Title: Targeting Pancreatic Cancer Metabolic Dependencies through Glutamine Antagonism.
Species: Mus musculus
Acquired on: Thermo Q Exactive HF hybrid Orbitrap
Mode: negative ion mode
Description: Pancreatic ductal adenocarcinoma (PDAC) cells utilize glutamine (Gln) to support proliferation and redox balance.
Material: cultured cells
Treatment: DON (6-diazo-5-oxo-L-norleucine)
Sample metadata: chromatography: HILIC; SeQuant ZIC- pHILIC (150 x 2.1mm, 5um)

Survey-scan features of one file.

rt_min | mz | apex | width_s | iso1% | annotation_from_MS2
0.12 | 255.233 | 1.7e7 | 7 | 13 |
0.12 | 281.248 | 1.2e7 | 5 | 12 |
0.12 | 283.264 | 7.4e6 | 10 | - |
0.12 | 121.028 | 4.9e6 | 5 | 2 |
0.12 | 80.964 | 4.0e6 | 4 | - |
0.12 | 253.217 | 3.9e6 | 5 | 9 |
0.12 | 134.046 | 3.0e6 | 5 | - |
0.12 | 93.000 | 2.5e6 | 12 | - |
0.12 | 111.019 | 2.3e6 | 7 | - |
0.12 | 227.201 | 2.2e6 | 5 | 10 |
0.12 | 233.154 | 2.1e6 | 5 | 10 |
0.12 | 179.055 | 1.5e6 | 11 | 2 |
0.12 | 87.044 | 1.5e6 | 7 | 3 |
0.12 | 142.025 | 1.3e6 | 4 | - |
0.12 | 84.008 | 1.2e6 | 7 | - |
0.12 | 125.034 | 1.2e6 | 5 | - |
0.12 | 98.023 | 1.1e6 | 5 | - |
0.12 | 85.028 | 1.0e6 | 5 | - |
0.12 | 149.046 | 9.3e5 | 7 | - |
0.12 | 122.024 | 6.7e5 | 5 | - |
0.12 | 88.039 | 6.6e5 | 10 | 13 |
0.12 | 112.050 | 6.1e5 | 11 | - |
0.12 | 279.232 | 5.7e5 | 5 | 20 |
0.12 | 157.086 | 5.6e5 | 5 | - |
0.12 | 73.028 | 5.3e5 | 12 | - |
0.12 | 96.968 | 5.3e5 | 5 | - |
0.12 | 128.034 | 5.3e5 | 13 | - |
0.12 | 102.055 | 4.7e5 | 10 | - |
0.12 | 161.044 | 4.5e5 | 4 | - |
0.12 | 297.242 | 4.3e5 | 5 | 18 |
0.12 | 303.232 | 3.8e5 | 5 | 17 |
0.12 | 127.014 | 3.6e5 | 7 | - |
0.12 | 94.028 | 3.3e5 | 5 | - |
0.12 | 241.216 | 3.1e5 | 7 | 16 |
0.12 | 269.211 | 2.9e5 | 7 | 18 |
0.12 | 309.279 | 2.4e5 | 5 | 22 |
0.12 | 135.044 | 2.3e5 | 5 | - |
0.12 | 100.984 | 2.2e5 | 4 | - |
0.12 | 269.248 | 2.2e5 | 10 | 22 |
0.12 | 127.050 | 2.2e5 | 5 | - |
0.12 | 112.039 | 2.1e5 | 5 | - |
0.12 | 305.248 | 2.1e5 | 5 | - |
0.12 | 156.041 | 2.0e5 | 9 | - |
0.12 | 136.039 | 2.0e5 | 9 | - |
0.12 | 267.232 | 2.0e5 | 7 | 22 |
0.12 | 124.039 | 2.0e5 | 7 | - |
0.12 | 131.034 | 2.0e5 | 5 | - |
0.12 | 121.919 | 1.9e5 | 7 | - |
0.12 | 89.008 | 1.9e5 | 7 | - |
0.12 | 121.896 | 1.9e5 | 7 | - |
0.15 | 94.979 | 7.8e6 | 6 | - |
0.15 | 157.122 | 2.8e6 | 12 | 3 |
0.15 | 114.933 | 2.0e6 | 4 | - |
0.15 | 93.033 | 8.1e5 | 16 | - |
0.15 | 114.901 | 6.8e5 | 5 | - |
0.15 | 126.904 | 4.1e5 | 6 | - |
0.15 | 74.024 | 4.0e5 | 9 | - |
0.15 | 199.169 | 3.9e5 | 12 | 7 |
0.15 | 129.091 | 3.7e5 | 12 | - |
0.15 | 114.055 | 3.1e5 | 12 | - |
0.15 | 91.039 | 3.0e5 | 6 | - |
0.15 | 162.959 | 3.0e5 | 8 | - |
0.15 | 135.944 | 2.1e5 | 6 | - |
0.17 | 219.175 | 2.1e6 | 11 | 7 |
0.17 | 215.009 | 2.1e5 | 12 | - |
0.20 | 165.040 | 3.4e5 | 11 | - |
0.26 | 91.021 | 6.4e6 | 17 | 3 |
0.26 | 74.990 | 6.5e5 | 15 | - |
0.26 | 92.020 | 2.4e5 | 14 | - |
0.28 | 109.039 | 5.0e5 | 7 | - |
0.28 | 132.055 | 3.7e5 | 5 | - |
0.28 | 83.024 | 3.7e5 | 5 | - |
0.82 | 106.040 | 3.3e6 | 31 | 4 |
0.82 | 107.035 | 1.4e6 | 15 | - |
0.82 | 132.056 | 4.1e5 | 8 | - |
0.82 | 145.051 | 2.8e5 | 9 | - |
0.82 | 83.024 | 2.7e5 | 7 | - |
0.82 | 91.029 | 2.0e5 | 7 | - |
0.95 | 106.040 | 5.0e5 | 7 | - |
1.47 | 76.969 | 3.5e5 | 127 | - |
1.61 | 135.970 | 5.4e5 | 118 | - |
1.73 | 105.935 | 4.7e5 | 104 | - |
1.75 | 107.933 | 2.1e5 | 81 | - |
1.95 | 128.009 | 2.7e6 | 120 | - |
1.97 | 172.957 | 3.8e5 | 104 | - |
2.10 | 170.996 | 3.2e5 | 81 | - |
2.13 | 139.006 | 2.1e5 | 21 | - |
2.17 | 125.899 | 2.4e5 | 31 | - |
2.20 | 123.901 | 6.3e5 | 85 | - |
2.26 | 465.304 | 2.8e6 | 12 | 23 |
2.26 | 885.547 | 1.6e6 | 21 | 41 |
2.26 | 773.532 | 1.3e6 | 15 | 39 |
2.26 | 788.542 | 1.3e6 | 30 | 38 |
2.26 | 861.547 | 1.1e6 | 23 | 45 | PI 36:2, C45H83O13P [M-H]-
2.26 | 887.562 | 1.1e6 | 23 | 43 | PI 38:3, C47H85O13P [M-H]-
2.26 | 883.531 | 5.5e5 | 17 | 50 |
2.26 | 747.516 | 5.4e5 | 17 | 53 |
2.26 | 760.511 | 4.8e5 | 23 | 40 |
2.26 | 393.768 | 4.5e5 | 15 | 40 |
2.26 | 786.527 | 4.0e5 | 21 | 34 |
2.29 | 745.501 | 3.9e5 | 15 | 39 |
2.29 | 859.531 | 3.5e5 | 20 | 44 |
2.29 | 819.516 | 3.0e5 | 15 | 48 |
2.29 | 857.515 | 2.0e5 | 20 | 45 |
2.32 | 485.282 | 2.4e6 | 14 | 23 |
2.32 | 367.357 | 6.2e5 | 18 | 24 |
2.36 | 165.040 | 1.3e6 | 14 | - |
2.36 | 365.342 | 9.0e5 | 16 | 19 |
2.36 | 239.059 | 7.9e5 | 14 | 3 |
2.36 | 223.028 | 6.4e5 | 14 | - |
2.36 | 106.040 | 4.3e5 | 8 | - |
2.36 | 116.933 | 3.6e5 | 81 | - |
2.36 | 339.326 | 3.4e5 | 20 | 24 |
2.36 | 313.078 | 2.5e5 | 16 | - |
2.39 | 114.935 | 1.1e6 | 29 | - |
2.39 | 536.503 | 8.0e5 | 29 | 37 |
2.39 | 337.311 | 3.5e5 | 18 | 27 |
2.43 | 336.327 | 5.7e6 | 23 | 17 |
2.43 | 343.321 | 9.2e5 | 28 | 22 |
2.43 | 534.487 | 4.7e5 | 20 | 34 |
2.43 | 820.569 | 4.4e5 | 191 | 53 |
2.43 | 417.357 | 4.3e5 | 28 | 30 |
2.43 | 792.537 | 4.0e5 | 52 | 46 |
2.43 | 283.349 | 3.4e5 | 10 | - |
2.43 | 311.295 | 3.4e5 | 27 | 20 |
2.43 | 644.596 | 2.9e5 | 39 | - |
2.43 | 846.583 | 2.7e5 | 156 | - |
2.43 | 646.612 | 2.7e5 | 43 | 47 |
2.43 | 339.199 | 2.3e5 | 30 | - |
2.43 | 285.221 | 2.0e5 | 28 | 19 |
2.46 | 309.279 | 2.9e6 | 26 | 17 |
2.46 | 307.264 | 1.3e6 | 24 | 14 |
2.46 | 415.342 | 8.8e5 | 28 | 22 |
2.46 | 331.263 | 2.5e5 | 26 | - |
2.46 | 329.248 | 2.5e5 | 23 | 23 |
2.49 | 341.305 | 2.8e6 | 28 | 15 |
2.49 | 389.326 | 1.8e6 | 32 | - |
2.49 | 325.183 | 4.8e5 | 26 | 15 |
2.49 | 281.165 | 4.8e5 | 10 | - |
2.49 | 327.232 | 3.7e5 | 24 | 22 |
2.49 | 283.179 | 3.3e5 | 10 | 20 |
2.49 | 818.552 | 3.0e5 | 54 | 45 |
2.53 | 283.264 | 2.1e7 | 31 | 20 |
2.53 | 305.248 | 1.9e6 | 26 | 17 |
2.53 | 255.160 | 6.2e5 | 11 | - |
2.53 | 311.168 | 5.7e5 | 24 | 20 |
2.53 | 509.287 | 3.0e5 | 28 | - |
2.53 | 313.274 | 2.6e5 | 27 | 20 |
2.53 | 722.510 | 2.1e5 | 50 | 53 |
2.56 | 303.232 | 3.4e6 | 24 | 15 |
2.56 | 265.147 | 1.1e6 | 17 | 8 |
2.56 | 281.334 | 5.2e5 | 11 | 21 |
2.56 | 283.351 | 3.4e5 | 11 | 20 |
2.56 | 295.263 | 2.1e5 | 26 | 17 |
2.59 | 279.232 | 1.8e6 | 24 | 12 |
2.59 | 297.152 | 2.5e5 | 18 | 20 |
2.61 | 255.232 | 5.3e7 | 25 | 18 |
2.61 | 281.248 | 3.3e7 | 27 | 19 |
2.61 | 315.290 | 3.6e6 | 35 | 13 |
2.61 | 374.244 | 3.1e6 | 27 | 15 |
2.61 | 305.175 | 5.8e5 | 16 | 16 |
2.61 | 241.217 | 4.4e5 | 20 | 16 |
2.61 | 621.302 | 2.7e5 | 27 | 28 |
2.61 | 225.185 | 2.3e5 | 17 | - |
2.65 | 253.217 | 8.8e6 | 23 | 14 |
2.65 | 255.158 | 9.2e5 | 12 | 18 |
2.65 | 281.162 | 5.4e5 | 14 | 18 |
2.65 | 269.248 | 4.7e5 | 25 | 17 |
2.65 | 267.232 | 4.1e5 | 25 | 24 |
2.65 | 283.176 | 3.3e5 | 14 | 18 |
2.65 | 390.329 | 3.0e5 | 35 | 14 |
2.65 | 297.242 | 2.4e5 | 23 | 19 |
2.67 | 227.201 | 6.9e6 | 21 | 12 |
2.67 | 248.079 | 1.9e5 | 17 | 23 |
2.71 | 255.305 | 7.6e5 | 14 | - |
2.73 | 293.175 | 7.3e6 | 15 | 14 |
2.73 | 106.040 | 3.7e6 | 7 | - |
2.73 | 236.105 | 1.1e6 | 12 | 8 |
2.73 | 599.318 | 1.0e6 | 32 | 30 | LPI 18:0, C27H53O12P [M-H]-
2.73 | 107.035 | 9.1e5 | 7 | - |
2.73 | 199.169 | 6.9e5 | 14 | 10 |
2.73 | 221.154 | 6.8e5 | 14 | 12 |
2.73 | 597.303 | 6.7e5 | 27 | 25 |
2.73 | 522.282 | 4.8e5 | 29 | 32 |
2.73 | 281.332 | 4.2e5 | 17 | - |
2.73 | 309.170 | 4.1e5 | 17 | 16 |
2.73 | 524.297 | 3.7e5 | 33 | - |
2.73 | 109.039 | 2.4e5 | 7 | - |
2.76 | 255.308 | 6.3e5 | 16 | 7 |
2.76 | 204.088 | 4.5e5 | 11 | 8 |
2.79 | 143.914 | 5.6e5 | 11 | - |
2.84 | 171.138 | 4.0e5 | 11 | 8 |
2.84 | 236.078 | 4.0e5 | 12 | 8 |
2.84 | 478.292 | 2.9e5 | 32 | 27 |
2.84 | 462.298 | 2.2e5 | 35 | 26 |
2.84 | 480.308 | 1.9e5 | 36 | 22 |
2.86 | 157.122 | 2.5e6 | 12 | 5 |
2.86 | 188.111 | 4.6e5 | 12 | 8 |
2.86 | 329.190 | 3.4e5 | 13 | 15 |
2.86 | 311.185 | 2.0e5 | 12 | 15 |
2.86 | 333.197 | 1.9e5 | 15 | 11 |
2.89 | 464.313 | 2.0e5 | 36 | 23 |
2.91 | 165.040 | 9.0e5 | 10 | - |
2.91 | 436.282 | 5.5e5 | 29 | - |
2.91 | 556.324 | 3.8e5 | 32 | 27 |
2.91 | 582.339 | 2.8e5 | 36 | - |
2.98 | 143.107 | 4.7e5 | 11 | 5 |
3.03 | 182.009 | 3.1e5 | 11 | 6 |
3.06 | 116.927 | 5.3e5 | 19 | - |
3.08 | 242.176 | 6.1e5 | 9 | 8 |
3.18 | 106.040 | 3.2e6 | 6 | - |
3.18 | 107.035 | 9.6e5 | 6 | - |
3.18 | 109.039 | 4.6e5 | 6 | - |
3.18 | 132.055 | 3.2e5 | 5 | - |
3.18 | 145.051 | 3.0e5 | 5 | - |
3.18 | 92.024 | 2.3e5 | 5 | - |
3.18 | 91.029 | 2.3e5 | 8 | - |
3.18 | 83.024 | 2.1e5 | 5 | - |
3.18 | 121.051 | 1.9e5 | 9 | - |
3.27 | 237.124 | 3.8e5 | 55 | 8 |
3.31 | 248.973 | 1.3e6 | 11 | - |
3.31 | 129.054 | 6.5e5 | 9 | - |
3.31 | 115.075 | 3.9e5 | 6 | - |
3.36 | 125.899 | 3.8e5 | 34 | - |
3.38 | 113.006 | 2.3e5 | 13 | - |
3.41 | 112.984 | 8.7e6 | 15 | 2 |
3.41 | 68.995 | 2.1e6 | 15 | 0 |
3.45 | 112.963 | 2.1e5 | 14 | - |
3.52 | 116.927 | 2.0e5 | 7 | - |
3.66 | 106.040 | 4.7e5 | 6 | - |
3.78 | 165.978 | 1.0e8 | 14 | 8 |
3.78 | 166.978 | 6.9e5 | 14 | 21 |
3.78 | 134.006 | 5.2e5 | 14 | 5 |
3.84 | 166.017 | 1.9e6 | 17 | 7 |
3.94 | 806.589 | 2.2e5 | 289 | - |
4.06 | 107.035 | 2.2e5 | 10 | - |
4.08 | 353.048 | 3.5e5 | 25 | - |
4.21 | 132.867 | 1.9e5 | 47 | - |
4.29 | 125.899 | 4.5e5 | 130 | - |
4.32 | 116.933 | 2.5e5 | 82 | - |
4.34 | 114.935 | 6.1e5 | 121 | - |
4.34 | 190.054 | 1.9e5 | 42 | - |
4.44 | 121.039 | 2.1e6 | 20 | 4 |
4.44 | 116.927 | 4.0e5 | 16 | - |
4.49 | 106.040 | 7.7e5 | 24 | - |
4.49 | 107.035 | 3.3e5 | 5 | - |
4.96 | 106.040 | 2.4e6 | 5 | 2 |
4.96 | 107.035 | 7.2e5 | 5 | - |
4.96 | 109.039 | 3.6e5 | 11 | - |
4.96 | 132.056 | 2.9e5 | 7 | - |
5.23 | 137.034 | 2.8e5 | 21 | 3 |
5.37 | 133.991 | 5.3e5 | 17 | 1 |
5.54 | 132.867 | 1.9e5 | 136 | - |
5.63 | 111.019 | 2.0e6 | 16 | 2 |
5.70 | 192.033 | 5.3e5 | 22 | 3 |
5.74 | 196.040 | 3.8e5 | 21 | - |
5.79 | 135.970 | 4.1e5 | 230 | - |
6.03 | 87.008 | 2.1e5 | 20 | - |
6.18 | 134.046 | 1.0e6 | 41 | - |
6.23 | 218.103 | 2.3e6 | 24 | - |
6.29 | 106.040 | 2.8e5 | 5 | - |
6.40 | 298.093 | 3.8e5 | 19 | - |
6.45 | 119.993 | 2.8e6 | 16 | 1 |
6.63 | 190.071 | 6.7e5 | 19 | 4 |
6.65 | 110.997 | 2.6e5 | 8 | 5 |
6.68 | 111.039 | 2.2e5 | 4 | - |
6.70 | 82.953 | 9.6e5 | 14 | - |
6.70 | 84.950 | 3.1e5 | 13 | - |
6.72 | 327.023 | 2.4e5 | 13 | 8 |
6.75 | 111.019 | 1.1e7 | 21 | 4 |
6.75 | 243.062 | 6.4e6 | 21 | 8 |
6.75 | 487.130 | 4.5e5 | 15 | 15 |
6.77 | 279.038 | 8.6e5 | 23 | 6 |
6.77 | 372.079 | 4.9e5 | 29 | 10 |
6.77 | 170.020 | 2.6e5 | 36 | - |
6.77 | 495.116 | 2.1e5 | 15 | 18 |
6.80 | 408.140 | 8.5e5 | 13 | 12 |
6.80 | 418.167 | 5.0e5 | 13 | 7 |
6.80 | 306.057 | 3.8e5 | 22 | 8 |
6.82 | 128.009 | 3.9e6 | 74 | 2 |
6.84 | 164.071 | 4.8e6 | 17 | 7 |
6.84 | 139.006 | 3.2e5 | 39 | - |
6.86 | 174.098 | 3.6e6 | 18 | - |
6.86 | 110.998 | 2.1e5 | 6 | - |
6.92 | 379.100 | 2.1e5 | 12 | 13 |
6.96 | 135.030 | 8.0e6 | 19 | 4 |
7.00 | 160.060 | 3.4e5 | 14 | 4 |
7.00 | 157.012 | 2.9e5 | 16 | 3 |
7.02 | 92.024 | 2.4e5 | 17 | - |
7.04 | 135.059 | 1.9e5 | 12 | - |
7.06 | 91.039 | 4.4e5 | 6 | - |
7.14 | 89.038 | 5.1e5 | 7 | 4 |
7.21 | 89.023 | 2.0e7 | 19 | 4 |
7.23 | 146.045 | 2.4e5 | 15 | - |
7.26 | 89.008 | 6.1e5 | 12 | 4 |
7.28 | 89.039 | 4.1e5 | 6 | 4 |
7.30 | 89.038 | 5.3e5 | 5 | 3 |
7.30 | 89.008 | 3.0e5 | 11 | 7 |
7.34 | 166.053 | 4.1e6 | 488 | - |
7.34 | 89.038 | 3.5e5 | 9 | 5 |
7.34 | 130.113 | 1.9e5 | 12 | - |
7.38 | 130.086 | 7.8e6 | 18 | 6 |
7.40 | 137.103 | 3.7e6 | 18 | - |
7.44 | 172.957 | 5.4e5 | 20 | - |
7.44 | 170.996 | 4.5e5 | 51 | - |
7.48 | 125.899 | 2.4e5 | 15 | - |
7.51 | 357.088 | 5.9e5 | 15 | 7 |
7.58 | 289.055 | 2.1e5 | 21 | - |
7.66 | 128.060 | 4.9e5 | 12 | 6 |
7.68 | 267.073 | 2.2e7 | 19 | 11 |
7.71 | 128.034 | 2.1e7 | 21 | 6 |
7.71 | 135.030 | 4.3e6 | 19 | - |
7.71 | 134.048 | 3.8e5 | 17 | - |
7.73 | 330.068 | 1.2e6 | 16 | 7 |
7.73 | 266.994 | 3.5e5 | 11 | 11 |
7.75 | 128.061 | 3.1e5 | 11 | 5 |
7.82 | 131.089 | 3.5e5 | 16 | - |
7.86 | 146.965 | 1.5e6 | 20 | - |
7.88 | 296.073 | 3.4e5 | 16 | 7 |
8.13 | 154.056 | 2.2e6 | 16 | - |
8.13 | 148.043 | 1.3e6 | 17 | 3 |
8.13 | 203.082 | 9.7e5 | 18 | 5 |
8.13 | 126.018 | 8.3e5 | 16 | - |
8.13 | 144.029 | 7.5e5 | 15 | 1 |
8.22 | 146.045 | 3.9e6 | 17 | 3 |
8.22 | 116.034 | 2.3e5 | 16 | - |
8.26 | 259.129 | 3.4e5 | 21 | - |
8.35 | 126.904 | 3.5e5 | 15 | - |
8.46 | 155.045 | 4.5e5 | 14 | - |
8.46 | 125.899 | 2.3e5 | 46 | - |
8.61 | 243.062 | 3.7e5 | 14 | 6 |
8.65 | 151.025 | 4.6e6 | 17 | 3 |
8.65 | 127.075 | 3.0e5 | 15 | - |
8.67 | 171.065 | 1.1e6 | 18 | 3 |
8.74 | 150.041 | 7.7e5 | 14 | - |
8.80 | 170.020 | 2.4e5 | 40 | - |
8.90 | 143.045 | 5.7e6 | 18 | 3 |
8.90 | 233.077 | 3.9e6 | 18 | 6 |
8.90 | 362.095 | 2.1e6 | 20 | 7 |
8.90 | 296.073 | 1.2e6 | 16 | 6 |
8.90 | 125.034 | 8.2e5 | 18 | 2 |
8.90 | 115.050 | 6.2e5 | 16 | 2 |
8.90 | 269.054 | 6.2e5 | 19 | 5 |
8.92 | 128.009 | 6.1e6 | 72 | 2 |
9.01 | 116.070 | 5.0e6 | 16 | 4 |
9.01 | 122.084 | 2.3e6 | 16 | - |
9.12 | 282.084 | 3.1e6 | 19 | 7 |
9.25 | 114.055 | 8.9e6 | 15 | 5 |
9.25 | 120.069 | 1.6e6 | 15 | - |
9.32 | 170.996 | 5.8e5 | 135 | 2 |
9.54 | 354.031 | 6.5e5 | 13 | 6 |
9.54 | 364.058 | 3.8e5 | 14 | - |
9.54 | 202.048 | 3.5e5 | 18 | 4 |
9.54 | 391.153 | 2.5e5 | 16 | 12 |
9.56 | 180.066 | 6.3e6 | 16 | 9 |
9.56 | 190.093 | 4.5e6 | 17 | - |
9.56 | 393.149 | 3.9e5 | 12 | 7 |
9.56 | 383.121 | 2.6e5 | 12 | 15 |
9.56 | 212.075 | 2.0e5 | 18 | - |
9.58 | 139.006 | 3.0e5 | 111 | - |
9.64 | 205.082 | 2.9e5 | 17 | 4 |
9.74 | 245.114 | 3.8e5 | 16 | 6 |
9.81 | 107.933 | 2.5e5 | 142 | - |
9.89 | 135.029 | 3.8e6 | 16 | 2 |
9.93 | 105.935 | 5.5e5 | 149 | - |
10.04 | 245.043 | 4.3e6 | 13 | 5 |
10.11 | 191.055 | 2.1e6 | 12 | 3 |
10.11 | 164.038 | 1.2e6 | 13 | - |
10.13 | 211.001 | 7.0e5 | 10 | 2 |
10.17 | 165.018 | 2.4e5 | 82 | 5 |
10.19 | 172.957 | 2.1e6 | 83 | - |
10.19 | 95.979 | 2.1e5 | 138 | - |
10.21 | 154.946 | 9.4e5 | 80 | - |
10.23 | 76.969 | 1.0e6 | 219 | - |
10.34 | 123.901 | 1.4e6 | 15 | - |
10.34 | 125.899 | 1.0e6 | 12 | - |
10.34 | 203.053 | 2.3e5 | 8 | 4 |
10.36 | 181.071 | 6.2e6 | 16 | 5 |
10.39 | 305.044 | 2.2e5 | 38 | 10 |
10.42 | 371.136 | 9.5e5 | 10 | 8 |
10.44 | 165.039 | 3.4e5 | 12 | - |
10.48 | 217.048 | 1.3e7 | 13 | 6 |
10.52 | 197.807 | 3.6e6 | 6 | - |
10.52 | 160.841 | 3.5e6 | 6 | - |
10.52 | 162.838 | 3.3e6 | 6 | - |
10.52 | 134.864 | 2.8e6 | 45 | - |
10.52 | 195.810 | 2.8e6 | 6 | - |
10.52 | 285.045 | 2.0e6 | 10 | 2 |
10.52 | 245.043 | 1.9e6 | 14 | 4 |
10.52 | 199.804 | 1.7e6 | 6 | - |
10.52 | 164.835 | 1.0e6 | 6 | - |
10.52 | 136.862 | 8.0e5 | 25 | - |
10.52 | 284.048 | 3.0e5 | 10 | - |
10.55 | 208.934 | 5.0e6 | 23 | - |
10.55 | 210.931 | 2.0e6 | 23 | - |
10.55 | 209.933 | 3.5e5 | 11 | - |
10.55 | 80.964 | 2.6e5 | 26 | - |
10.57 | 308.098 | 3.9e6 | 13 | 8 |
10.57 | 169.097 | 2.4e5 | 20 | - |
10.60 | 92.927 | 2.4e6 | 19 | - |
